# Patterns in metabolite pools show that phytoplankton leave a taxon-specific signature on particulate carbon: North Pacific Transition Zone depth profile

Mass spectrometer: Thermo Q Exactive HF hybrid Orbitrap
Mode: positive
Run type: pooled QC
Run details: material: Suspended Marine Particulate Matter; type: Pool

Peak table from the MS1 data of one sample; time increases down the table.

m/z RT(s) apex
187.999 858 2.6e4
391.032 859 1.3e5
268.893 859 1.2e5
413.014 859 6.6e4
413.987 859 5.4e4
335.978 859 4.2e4
106.972 859 3.1e4
364.065 859 2.8e4
150.113 859 2.5e4
309.041 860 9.5e4
60.058 860 9.5e4
304.937 860 8.2e4
395.999 860 5.0e4
182.129 860 2.7e4
336.326 860 2.6e4
290.035 861 1.6e5
218.896 861 3.9e4
411.989 862 1.1e5
156.991 862 3.2e4
287.035 862 2.5e4
168.946 866 9.1e4
166.975 866 7.4e4
136.950 866 9.7e4
303.903 866 3.6e4
308.886 867 3.6e4
277.891 867 3.0e4
127.098 868 1.5e5
256.059 868 1.1e5
96.958 868 7.4e4
212.986 868 6.8e4
143.011 868 4.3e4
78.956 868 3.8e4
277.924 869 2.9e4
186.953 869 2.9e4
113.082 869 2.7e4
293.006 869 2.6e4
194.988 870 9.9e4
216.970 870 6.0e4
398.994 870 4.5e4
343.896 870 2.8e4
406.076 870 2.8e4
162.929 871 1.6e5
236.897 871 4.1e4
271.024 871 2.7e4
203.150 872 1.5e5
157.029 872 5.3e4
240.957 873 1.4e5
239.923 873 1.2e5
354.026 874 1.7e5
183.965 874 1.6e5
257.152 874 8.4e4
270.148 874 5.7e4
284.869 874 5.3e4
85.040 874 2.5e4
149.014 875 3.5e4
97.065 875 2.6e4
223.116 876 2.5e4
326.844 877 3.5e4
145.979 878 1.1e5
444.867 878 1.0e5
177.054 878 8.4e4
324.846 878 7.6e4
222.149 878 2.6e4
577.973 879 1.6e5
596.897 879 1.3e5
442.869 879 1.1e5
711.892 879 1.0e5
712.953 879 1.0e5
826.985 879 1.0e5
462.978 879 9.0e4
458.883 879 7.2e4
232.999 879 5.7e4
766.993 879 5.0e4
483.900 879 4.2e4
713.887 879 4.0e4
227.521 879 3.9e4
667.837 879 3.4e4
407.042 879 3.1e4
368.905 879 3.0e4
637.029 879 3.0e4
339.920 879 2.9e4
176.082 879 2.7e4
238.915 879 2.7e4
690.971 880 1.6e5
407.936 880 1.2e5
823.491 880 9.4e4
456.885 880 8.4e4
692.968 880 4.9e4
367.007 880 4.8e4
665.839 880 3.6e4
192.138 880 2.9e4
265.104 880 2.8e4
484.961 880 2.7e4
711.991 881 1.7e5
880.988 881 8.3e4
171.102 881 3.3e4
261.997 881 2.6e4
116.001 882 1.7e5
482.965 882 9.0e4
708.498 882 7.2e4
231.994 882 5.7e4
172.153 882 3.6e4
598.893 882 3.3e4
652.000 882 2.9e4
111.039 882 2.6e4
105.954 883 1.1e5
535.507 883 1.1e5
595.999 883 1.1e5
536.505 883 6.7e4
235.950 883 5.0e4
217.107 883 4.8e4
292.048 883 4.5e4
576.977 883 4.3e4
826.884 883 3.8e4
190.098 883 3.5e4
827.946 883 3.5e4
522.036 883 2.9e4
367.971 884 1.2e5
482.001 884 9.0e4
765.994 884 7.6e4
367.952 884 4.3e4
651.000 884 4.1e4
252.013 884 3.2e4
768.491 884 3.0e4
366.009 884 2.9e4
278.179 884 2.7e4
276.053 884 2.7e4
193.109 884 2.7e4
369.950 884 2.5e4
366.909 885 1.6e5
651.499 885 1.5e5
322.847 885 5.4e4
251.985 885 4.1e4
599.955 885 3.5e4
409.931 885 3.3e4
709.496 885 3.2e4
228.232 885 2.9e4
593.503 885 2.7e4
152.071 886 2.8e4
147.931 889 5.1e4
84.045 889 4.3e4
104.082 889 2.9e4
181.122 889 2.5e4
96.045 890 8.0e4
179.010 890 6.7e4
279.019 890 3.7e4
105.034 890 3.5e4
714.949 890 3.0e4
134.034 890 3.0e4
172.153 890 2.7e4
137.107 892 2.8e4
120.982 892 2.7e4
120.091 892 3.8e4
121.076 892 3.0e4
142.123 893 3.3e4
191.164 893 2.6e4
241.003 894 4.6e4
236.985 894 3.3e4
108.056 894 3.1e4
187.004 894 2.7e4
122.547 895 5.9e4
147.978 896 5.2e4
270.279 896 4.0e4
194.887 897 4.8e4
356.938 897 2.9e4
355.368 897 2.7e4
176.082 898 2.6e4
223.977 899 1.2e5
149.931 899 4.5e4
76.040 899 2.6e4
141.102 899 2.6e4
244.024 899 2.5e4
188.128 905 3.5e4
284.295 906 3.2e4
251.991 907 1.1e5
221.898 907 6.2e4
283.283 907 5.8e4
82.066 907 2.8e4
102.075 910 2.6e4
198.185 911 2.6e4
222.149 913 3.1e4
767.972 914 2.9e4
153.066 914 2.6e4
180.102 914 2.5e4
825.469 915 2.9e4
126.075 915 2.6e4
397.912 916 7.1e4
399.911 916 6.7e4
256.264 916 3.1e4
826.468 916 2.9e4
170.583 916 2.8e4
236.916 918 8.0e4
74.072 921 5.1e4
130.050 921 2.5e4
187.999 922 2.9e4
101.108 923 3.7e4
414.989 923 2.6e4
712.953 925 8.3e4
213.094 926 6.5e4
183.161 927 2.8e4
